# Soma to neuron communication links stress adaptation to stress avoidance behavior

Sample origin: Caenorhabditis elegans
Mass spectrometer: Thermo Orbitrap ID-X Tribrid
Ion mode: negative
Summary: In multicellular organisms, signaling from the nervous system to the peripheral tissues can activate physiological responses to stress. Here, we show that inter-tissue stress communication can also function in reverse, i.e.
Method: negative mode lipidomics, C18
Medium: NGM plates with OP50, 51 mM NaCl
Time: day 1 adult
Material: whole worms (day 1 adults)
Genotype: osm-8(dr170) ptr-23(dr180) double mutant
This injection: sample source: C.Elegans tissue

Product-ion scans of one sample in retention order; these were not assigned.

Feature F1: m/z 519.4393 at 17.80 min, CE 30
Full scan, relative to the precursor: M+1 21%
59.0138, 18%
61.9883, 10%
181.7921, 11%
437.4361, 100%
519.4378, 22%

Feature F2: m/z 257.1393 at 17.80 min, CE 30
59.0139, 79%
137.0614, 74%
158.0722, 51%
170.8278, 52%
257.1377, 100%

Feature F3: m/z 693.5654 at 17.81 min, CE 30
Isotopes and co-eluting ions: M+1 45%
90.6391, 99%
247.4404, 100%
252.1651, 94%

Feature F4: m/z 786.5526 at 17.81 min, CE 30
148.9528, 45%
253.2181, 9%
267.2337, 14%
281.2486, 100%
282.2524, 5%
295.2641, 16%
311.2953, 5%
325.3118, 29%
339.3245, 5%
353.3419, 6%

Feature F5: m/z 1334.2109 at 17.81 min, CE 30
380.0034, 8%
636.5922, 100%
637.5907, 12%

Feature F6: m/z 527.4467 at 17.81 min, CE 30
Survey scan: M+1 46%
56.6668, 5%
95.9917, 5%
101.2662, 5%
156.5036, 5%
459.9883, 6%
527.4484, 100%

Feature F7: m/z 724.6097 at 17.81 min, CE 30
87.0086, 100%
88.0041, 30%
116.9284, 14%
117.0559, 23%

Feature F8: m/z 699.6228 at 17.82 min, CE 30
253.2182, 8%
353.3449, 6%
396.3831, 9%
397.3881, 12%
408.3865, 5%
409.3882, 9%
637.5941, 8%
638.6035, 15%
639.6067, 100%
639.7434, 4%

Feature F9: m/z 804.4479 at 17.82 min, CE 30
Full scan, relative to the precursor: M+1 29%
134.0478, 83%
204.1564, 95%
427.7560, 100%
437.9024, 90%
439.1942, 97%
544.3742, 89%

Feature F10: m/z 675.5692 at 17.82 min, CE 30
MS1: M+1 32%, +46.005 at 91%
80.3098, 100%
114.6666, 88%

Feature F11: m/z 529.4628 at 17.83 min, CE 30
64.5860, 14%
78.3686, 15%
88.2138, 14%
95.3383, 15%
108.4054, 14%
120.0134, 12%
324.2808, 16%
529.4618, 100%

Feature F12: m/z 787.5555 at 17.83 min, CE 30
140.0121, 11%
148.9529, 26%
168.0441, 17%
281.2495, 53%
282.2534, 16%
295.2643, 100%
296.2675, 58%
311.2970, 26%
312.3013, 17%
325.3121, 14%

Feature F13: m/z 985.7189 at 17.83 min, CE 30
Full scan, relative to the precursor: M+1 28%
107.2839, 11%
141.0169, 100%
283.2977, 13%
829.6818, 50%

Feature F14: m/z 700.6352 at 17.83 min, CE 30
429.6980, 20%
496.0624, 20%
513.9797, 14%
639.6115, 20%
640.6070, 100%
650.7275, 19%

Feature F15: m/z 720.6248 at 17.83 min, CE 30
83.0248, 40%
112.9854, 100%
136.0791, 8%
445.0499, 7%

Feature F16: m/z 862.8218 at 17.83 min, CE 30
168.0427, 26%
169.0465, 6%
255.2033, 7%
255.2319, 27%
548.2679, 7%
606.5892, 7%
788.6724, 100%
789.6766, 12%

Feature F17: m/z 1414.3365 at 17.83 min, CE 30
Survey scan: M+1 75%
201.4545, 70%
848.5437, 79%
1243.5609, 100%

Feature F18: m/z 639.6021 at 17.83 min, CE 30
71.0681, 6%
175.0413, 6%
223.7407, 6%
396.3792, 10%
397.3856, 12%
470.4844, 6%
607.5876, 7%
639.6042, 100%

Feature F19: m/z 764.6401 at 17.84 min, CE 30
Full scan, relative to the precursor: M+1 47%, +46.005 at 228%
94.9800, 53%
98.9395, 84%
127.0012, 82%
127.0404, 100%
157.0517, 73%
289.9903, 51%
352.0073, 60%
614.4266, 62%
664.3635, 57%
694.3259, 56%

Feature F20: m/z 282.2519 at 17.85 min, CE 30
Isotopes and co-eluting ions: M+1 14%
68.0205, 7%
99.0445, 9%
201.0258, 9%
209.0030, 7%
282.2517, 100%

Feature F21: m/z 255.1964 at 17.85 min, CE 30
173.0463, 7%
255.1979, 100%

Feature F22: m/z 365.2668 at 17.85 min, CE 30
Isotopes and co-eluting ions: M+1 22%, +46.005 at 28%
59.0139, 18%
61.5978, 15%
76.5097, 14%
213.2830, 13%
283.2638, 100%
305.5424, 15%
365.2697, 17%

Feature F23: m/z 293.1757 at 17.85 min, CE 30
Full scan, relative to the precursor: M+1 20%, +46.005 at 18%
193.1602, 99%
236.1053, 40%
239.9927, 32%
249.1863, 44%
293.1776, 100%

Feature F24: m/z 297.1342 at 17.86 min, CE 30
267.0418, 100%

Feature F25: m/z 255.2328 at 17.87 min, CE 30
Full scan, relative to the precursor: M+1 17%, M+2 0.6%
108.0485, 1%
255.2327, 100%

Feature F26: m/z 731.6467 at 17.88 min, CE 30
281.2502, 9%
282.2538, 5%
384.3568, 9%
385.3609, 7%
439.3947, 6%
440.4062, 6%
655.7529, 5%
669.6255, 13%
670.6277, 17%
671.6296, 100%

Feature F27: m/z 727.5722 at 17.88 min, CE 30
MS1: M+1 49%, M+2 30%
253.2174, 3%
270.2440, 2%
337.3491, 3%
382.3705, 3%
383.3531, 14%
426.3952, 9%
438.3949, 7%
668.6201, 100%

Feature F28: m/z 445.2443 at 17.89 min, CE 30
56.1835, 20%
59.0139, 100%
86.8036, 21%
101.3560, 20%
106.3272, 21%
111.5441, 20%
129.2158, 22%
195.9907, 20%
384.0486, 23%

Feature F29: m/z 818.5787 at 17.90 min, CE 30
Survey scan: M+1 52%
117.3072, 4%
148.9524, 100%
205.0310, 4%

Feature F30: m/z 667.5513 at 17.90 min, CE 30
241.2172, 20%
253.2170, 25%
270.2451, 14%
337.3477, 37%
382.3695, 24%
383.3532, 100%
426.3953, 65%
438.3951, 46%
607.5880, 14%
650.6072, 10%

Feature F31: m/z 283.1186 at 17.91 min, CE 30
201.0247, 100%

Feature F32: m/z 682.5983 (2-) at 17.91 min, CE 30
220.4830, 23%
253.8281, 29%
622.5839, 100%

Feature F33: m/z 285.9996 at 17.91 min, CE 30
59.0137, 100%
59.0876, 15%
162.9978, 18%

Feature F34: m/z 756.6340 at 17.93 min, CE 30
87.0086, 4%
140.0123, 3%
281.2499, 5%
295.2642, 100%
296.2671, 8%
309.2789, 10%
460.3184, 2%
478.3318, 9%

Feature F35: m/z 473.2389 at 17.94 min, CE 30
59.0138, 100%
114.9873, 30%
244.0515, 25%
303.9671, 30%
332.0727, 29%

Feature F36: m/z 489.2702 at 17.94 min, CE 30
59.0139, 100%
210.9577, 45%
236.1063, 42%
434.2114, 39%

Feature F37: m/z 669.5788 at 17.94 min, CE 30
241.2182, 21%
253.2161, 24%
337.3470, 30%
338.3524, 25%
383.3535, 77%
384.3568, 100%
426.3952, 45%
427.4000, 66%
438.3944, 27%
439.4000, 56%

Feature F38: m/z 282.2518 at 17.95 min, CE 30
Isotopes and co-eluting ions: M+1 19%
111.1318, 7%
148.9699, 7%
201.0261, 13%
206.9661, 9%
282.2523, 100%

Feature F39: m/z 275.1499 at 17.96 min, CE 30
59.0140, 64%
64.0216, 29%
68.0512, 29%
275.1519, 100%

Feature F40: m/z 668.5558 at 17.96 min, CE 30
241.2169, 24%
253.2184, 23%
337.3479, 34%
382.3674, 20%
383.3531, 100%
426.3960, 63%
438.3960, 47%
608.5999, 20%
632.5994, 11%
650.6085, 14%

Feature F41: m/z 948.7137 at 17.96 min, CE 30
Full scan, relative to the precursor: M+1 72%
105.4968, 83%
116.2374, 94%
142.4783, 82%
401.2885, 100%

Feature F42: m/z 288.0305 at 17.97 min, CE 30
59.0138, 100%
185.9619, 5%
203.9732, 13%
227.9731, 14%
228.9799, 5%

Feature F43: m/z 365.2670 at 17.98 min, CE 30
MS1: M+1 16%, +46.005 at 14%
59.0141, 17%
142.9080, 11%
283.2640, 100%
354.9890, 12%
365.2690, 20%

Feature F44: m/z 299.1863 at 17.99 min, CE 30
59.0139, 94%
87.0091, 24%
174.9925, 21%
217.0043, 100%

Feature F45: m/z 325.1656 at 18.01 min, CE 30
76.9669, 94%
144.8793, 88%
325.1695, 100%

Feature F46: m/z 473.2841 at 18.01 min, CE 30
59.0138, 36%
68.9502, 7%
87.0084, 8%
112.9866, 9%
473.2826, 100%

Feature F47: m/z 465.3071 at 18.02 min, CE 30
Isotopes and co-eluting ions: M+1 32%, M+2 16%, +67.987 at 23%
59.0138, 100%
61.9885, 22%
405.2878, 31%

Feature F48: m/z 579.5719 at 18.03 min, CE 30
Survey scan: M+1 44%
61.9883, 8%
73.5315, 6%
172.0229, 5%
579.5739, 100%

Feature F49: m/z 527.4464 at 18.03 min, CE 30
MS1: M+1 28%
59.0139, 10%
61.9884, 8%
74.9509, 5%
269.1301, 5%
293.8205, 6%
317.7597, 5%
527.4469, 100%

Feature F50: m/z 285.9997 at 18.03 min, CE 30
59.0138, 100%
225.9776, 17%

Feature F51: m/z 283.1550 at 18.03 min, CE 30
201.0258, 100%

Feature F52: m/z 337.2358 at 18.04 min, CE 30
59.0139, 29%
65.0905, 23%
69.3543, 23%
79.8332, 24%
168.3091, 24%
255.2338, 100%

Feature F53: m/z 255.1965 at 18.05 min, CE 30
173.0457, 11%
255.1980, 100%

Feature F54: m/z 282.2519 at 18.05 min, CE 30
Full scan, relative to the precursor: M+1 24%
93.0642, 7%
163.9751, 7%
183.0582, 7%
201.0254, 15%
282.2519, 100%

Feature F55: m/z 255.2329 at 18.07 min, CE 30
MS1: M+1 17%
173.0454, 1%
255.2327, 100%

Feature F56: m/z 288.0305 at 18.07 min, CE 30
59.0138, 100%
185.9634, 5%
203.9730, 12%
227.9729, 17%
228.9805, 4%

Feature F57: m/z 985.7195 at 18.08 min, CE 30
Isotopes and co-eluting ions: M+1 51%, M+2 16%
141.0167, 100%
242.8118, 11%
496.4961, 12%
829.6775, 41%

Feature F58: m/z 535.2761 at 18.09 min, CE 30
58.9955, 65%
59.0136, 100%
61.9885, 96%
82.0892, 69%
97.0660, 81%
97.1273, 73%
206.2460, 89%
319.7703, 72%
375.9640, 63%

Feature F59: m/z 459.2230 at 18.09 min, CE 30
59.0138, 100%
96.0991, 36%
97.0664, 36%
99.0453, 34%
117.0387, 37%
162.0404, 39%
208.9023, 31%
459.2274, 51%

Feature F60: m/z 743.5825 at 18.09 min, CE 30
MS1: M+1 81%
91.0036, 39%
121.0297, 100%
138.1958, 42%

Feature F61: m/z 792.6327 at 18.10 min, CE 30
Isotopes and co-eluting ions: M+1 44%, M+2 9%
110.9629, 2%
141.0168, 100%

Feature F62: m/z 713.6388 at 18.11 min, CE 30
253.2183, 5%
410.3984, 8%
411.4029, 10%
422.4042, 5%
423.4053, 7%
617.6144, 3%
651.6104, 7%
652.6151, 14%
653.6223, 100%
654.6259, 5%

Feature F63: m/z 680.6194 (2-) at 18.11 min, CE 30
185.2289, 12%
257.1273, 11%
261.9850, 11%
265.4550, 9%
343.4128, 11%
538.8239, 9%
623.5843, 100%
683.6395, 25%

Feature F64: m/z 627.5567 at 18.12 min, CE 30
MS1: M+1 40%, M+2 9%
88.4438, 100%
91.4663, 95%
95.3634, 79%
220.3049, 90%
324.0125, 91%
548.6863, 88%

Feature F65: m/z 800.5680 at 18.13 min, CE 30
140.0121, 4%
148.9526, 13%
281.2486, 100%
282.2523, 3%
295.2640, 7%
309.2813, 13%
311.2960, 5%
339.3266, 32%
536.3661, 4%

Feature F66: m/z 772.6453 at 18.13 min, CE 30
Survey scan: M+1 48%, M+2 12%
119.9853, 16%
121.0294, 100%
452.0556, 15%
652.6165, 47%
715.5895, 24%

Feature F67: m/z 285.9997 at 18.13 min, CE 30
50.5081, 15%
59.0138, 100%
61.3398, 14%
61.4413, 18%
62.6909, 13%
88.7281, 15%
199.4998, 16%
233.5061, 16%

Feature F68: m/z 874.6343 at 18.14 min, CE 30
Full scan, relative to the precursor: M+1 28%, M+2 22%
100.9762, 24%
141.0172, 100%
158.9754, 21%
195.0268, 23%
438.4104, 23%
799.6762, 31%
800.6786, 57%
801.6698, 29%

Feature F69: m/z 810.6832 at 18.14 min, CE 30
97.0660, 6%
100.9336, 100%
101.0249, 2%
101.9342, 4%
115.9218, 3%
158.9756, 72%
159.0668, 8%
159.9771, 4%

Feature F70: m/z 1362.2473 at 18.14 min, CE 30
157.2165, 36%
185.2879, 39%
249.6038, 37%
439.9005, 39%
650.6059, 100%
871.6715, 38%

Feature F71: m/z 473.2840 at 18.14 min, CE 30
59.0137, 39%
87.0088, 11%
143.0719, 9%
327.7397, 10%
473.2827, 100%

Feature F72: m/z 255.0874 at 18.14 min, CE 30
173.0459, 100%

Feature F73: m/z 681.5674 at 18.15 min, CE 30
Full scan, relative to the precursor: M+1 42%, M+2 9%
241.2172, 13%
253.2176, 17%
351.3636, 19%
378.3757, 21%
379.3761, 19%
396.3847, 9%
397.3698, 63%
440.4144, 37%
452.4133, 34%
621.6030, 100%

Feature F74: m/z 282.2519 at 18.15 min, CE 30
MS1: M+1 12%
72.2816, 6%
82.1285, 6%
105.6017, 6%
133.7655, 6%
201.0268, 9%
282.2516, 100%

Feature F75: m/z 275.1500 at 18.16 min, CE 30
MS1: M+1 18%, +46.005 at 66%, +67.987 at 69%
57.0346, 44%
59.0139, 100%
232.0100, 41%

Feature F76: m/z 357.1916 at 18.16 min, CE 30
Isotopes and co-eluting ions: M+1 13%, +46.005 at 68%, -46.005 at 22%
59.0139, 100%
87.0090, 60%
133.9772, 26%
168.0253, 28%
357.1895, 78%

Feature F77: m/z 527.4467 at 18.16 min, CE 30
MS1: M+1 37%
59.0139, 7%
155.8174, 6%
306.8832, 6%
527.4474, 100%

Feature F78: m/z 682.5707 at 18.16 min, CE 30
241.2173, 16%
253.2168, 21%
270.2439, 13%
351.3624, 31%
396.3847, 24%
397.3687, 100%
422.4008, 10%
440.4109, 65%
452.4110, 52%
664.6272, 10%

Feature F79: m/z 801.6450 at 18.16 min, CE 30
140.0117, 11%
196.0384, 5%
281.2486, 100%
282.2520, 66%
283.2553, 2%
295.2646, 3%
339.3265, 31%
340.3301, 29%
537.3757, 5%

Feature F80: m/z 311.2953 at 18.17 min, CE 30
223.2088, 69%
267.1950, 49%
311.2973, 100%

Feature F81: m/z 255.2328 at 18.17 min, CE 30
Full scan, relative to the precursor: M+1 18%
87.0085, 1%
255.2326, 100%

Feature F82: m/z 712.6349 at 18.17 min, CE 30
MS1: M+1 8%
277.8782, 12%
617.0187, 12%
639.9003, 14%
653.6275, 100%

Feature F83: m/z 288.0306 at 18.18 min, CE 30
59.0138, 100%
185.9626, 5%
203.9730, 10%
227.9729, 12%
228.9806, 4%

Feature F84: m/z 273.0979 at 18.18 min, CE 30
57.0346, 38%
59.0141, 100%
87.0087, 86%
97.0662, 34%
101.0249, 29%
113.0615, 38%
183.0222, 28%
213.0768, 85%
273.1005, 61%

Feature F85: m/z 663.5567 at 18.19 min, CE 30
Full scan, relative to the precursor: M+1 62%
76.9331, 91%
85.5018, 96%
87.9539, 100%

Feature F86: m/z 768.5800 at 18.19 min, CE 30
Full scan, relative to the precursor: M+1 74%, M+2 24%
100.9335, 100%
158.9750, 79%
338.0297, 5%
654.6951, 7%

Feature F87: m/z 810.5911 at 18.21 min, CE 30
100.9339, 100%
281.2477, 41%
667.4193, 39%

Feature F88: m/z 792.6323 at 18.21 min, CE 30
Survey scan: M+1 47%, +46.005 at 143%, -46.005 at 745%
84.5741, 60%
117.6860, 63%
122.5368, 51%
141.0162, 100%
225.6327, 52%
560.7142, 52%

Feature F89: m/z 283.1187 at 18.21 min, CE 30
201.0249, 100%

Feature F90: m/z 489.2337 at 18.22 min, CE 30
59.0138, 100%
112.9856, 83%
221.9731, 57%
351.1503, 51%

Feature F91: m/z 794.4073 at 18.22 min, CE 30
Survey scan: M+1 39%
94.6029, 50%
94.6555, 40%
141.0170, 100%

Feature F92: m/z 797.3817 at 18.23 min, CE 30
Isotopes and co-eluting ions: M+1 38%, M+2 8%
112.9861, 100%
145.9220, 80%
287.7494, 81%
693.4113, 83%

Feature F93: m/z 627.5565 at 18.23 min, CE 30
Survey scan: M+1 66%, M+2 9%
191.8638, 95%
249.1791, 96%
358.2379, 86%
380.8768, 100%

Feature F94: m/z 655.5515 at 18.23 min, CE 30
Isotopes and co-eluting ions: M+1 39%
99.6454, 90%
171.3313, 87%
176.6260, 81%
282.3822, 94%
452.5981, 100%
583.7136, 83%

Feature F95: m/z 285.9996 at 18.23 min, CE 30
59.0137, 100%
101.0295, 23%
146.0501, 24%

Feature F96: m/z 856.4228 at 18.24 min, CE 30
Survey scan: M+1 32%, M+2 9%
121.0294, 100%
173.0457, 6%
233.1013, 4%
661.1136, 5%
689.0812, 5%

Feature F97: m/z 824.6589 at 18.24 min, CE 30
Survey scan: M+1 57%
173.0454, 100%
237.2484, 12%
603.1983, 13%
689.6726, 12%

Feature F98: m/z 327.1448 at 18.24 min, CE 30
59.0139, 100%

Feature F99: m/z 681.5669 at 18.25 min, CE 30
223.2066, 8%
249.2223, 6%
353.3616, 6%
378.3741, 18%
379.3771, 21%
589.5755, 7%
591.5929, 8%
620.5993, 10%
621.6022, 100%
622.6040, 5%

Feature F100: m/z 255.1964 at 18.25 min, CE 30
177.9866, 8%
255.1988, 100%

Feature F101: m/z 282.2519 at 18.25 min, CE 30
53.8341, 7%
84.0027, 7%
126.5133, 6%
201.0266, 13%
282.2515, 100%

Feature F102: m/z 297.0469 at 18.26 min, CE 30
121.0302, 97%
144.8538, 100%

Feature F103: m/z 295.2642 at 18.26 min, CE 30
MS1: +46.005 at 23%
50.3072, 17%
63.4346, 14%
148.5873, 16%
213.6881, 15%
295.2650, 100%

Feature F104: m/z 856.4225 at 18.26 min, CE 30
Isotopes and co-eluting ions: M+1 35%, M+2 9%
121.0297, 100%
273.7169, 27%
287.8552, 27%
312.6756, 26%
377.9586, 30%
381.7109, 30%

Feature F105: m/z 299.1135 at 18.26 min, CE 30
59.0138, 42%
87.0095, 17%
113.1348, 15%
217.0030, 100%
299.1154, 16%

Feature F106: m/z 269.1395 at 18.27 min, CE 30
135.9706, 100%

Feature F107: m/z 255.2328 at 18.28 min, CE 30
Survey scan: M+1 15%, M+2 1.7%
255.1982, 7%
255.2326, 100%
255.2587, 2%

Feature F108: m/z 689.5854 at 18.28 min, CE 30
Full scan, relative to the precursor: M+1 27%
193.1889, 34%
409.1971, 30%
551.0285, 39%
651.6108, 100%

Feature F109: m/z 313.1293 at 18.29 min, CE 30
53.0155, 9%
59.0139, 22%
91.0219, 100%
161.9095, 8%

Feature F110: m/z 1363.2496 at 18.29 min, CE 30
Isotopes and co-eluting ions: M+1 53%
254.2493, 4%
382.3707, 2%
408.3864, 3%
424.3800, 3%
602.5865, 3%
650.6092, 100%
651.4717, 2%
651.6130, 79%
652.6174, 6%

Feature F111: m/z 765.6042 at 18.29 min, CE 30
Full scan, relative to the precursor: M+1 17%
112.9854, 100%
113.9894, 6%
706.5336, 2%

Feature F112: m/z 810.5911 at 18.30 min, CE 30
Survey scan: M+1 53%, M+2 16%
97.0657, 4%
100.9335, 100%
101.0241, 3%
101.9336, 3%
158.9754, 67%
159.0661, 6%
159.9762, 3%

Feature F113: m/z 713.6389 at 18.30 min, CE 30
253.2167, 8%
368.3633, 5%
410.3992, 9%
411.4035, 11%
422.4004, 6%
423.4034, 10%
651.6104, 6%
652.6172, 13%
653.6230, 100%
654.6242, 6%

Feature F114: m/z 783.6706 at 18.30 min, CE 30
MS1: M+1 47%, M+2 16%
131.0352, 100%
131.0712, 54%
133.0507, 63%
204.1349, 30%
234.8555, 38%
451.3620, 30%
587.7034, 37%

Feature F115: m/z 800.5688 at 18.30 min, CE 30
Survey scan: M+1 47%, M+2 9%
140.0123, 4%
148.9524, 100%
281.2484, 37%
295.2641, 53%
325.3106, 17%
339.3264, 14%
387.7772, 2%
707.4734, 2%

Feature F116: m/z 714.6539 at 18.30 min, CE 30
253.2179, 8%
254.2209, 7%
368.3646, 9%
411.4029, 12%
412.4088, 11%
423.4070, 8%
424.4063, 7%
652.6203, 8%
653.6228, 13%
654.6287, 100%

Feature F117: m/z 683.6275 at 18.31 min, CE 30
75.9605, 19%
379.3765, 18%
397.3727, 31%
398.3734, 48%
441.4141, 30%
452.4102, 24%
453.4146, 35%
621.6076, 16%
622.6057, 26%
623.6102, 100%

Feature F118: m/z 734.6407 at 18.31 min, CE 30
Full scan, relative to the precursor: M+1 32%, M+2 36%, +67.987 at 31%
83.0249, 100%
108.5778, 5%
112.9853, 27%
127.2301, 5%
131.5131, 5%
358.9653, 4%
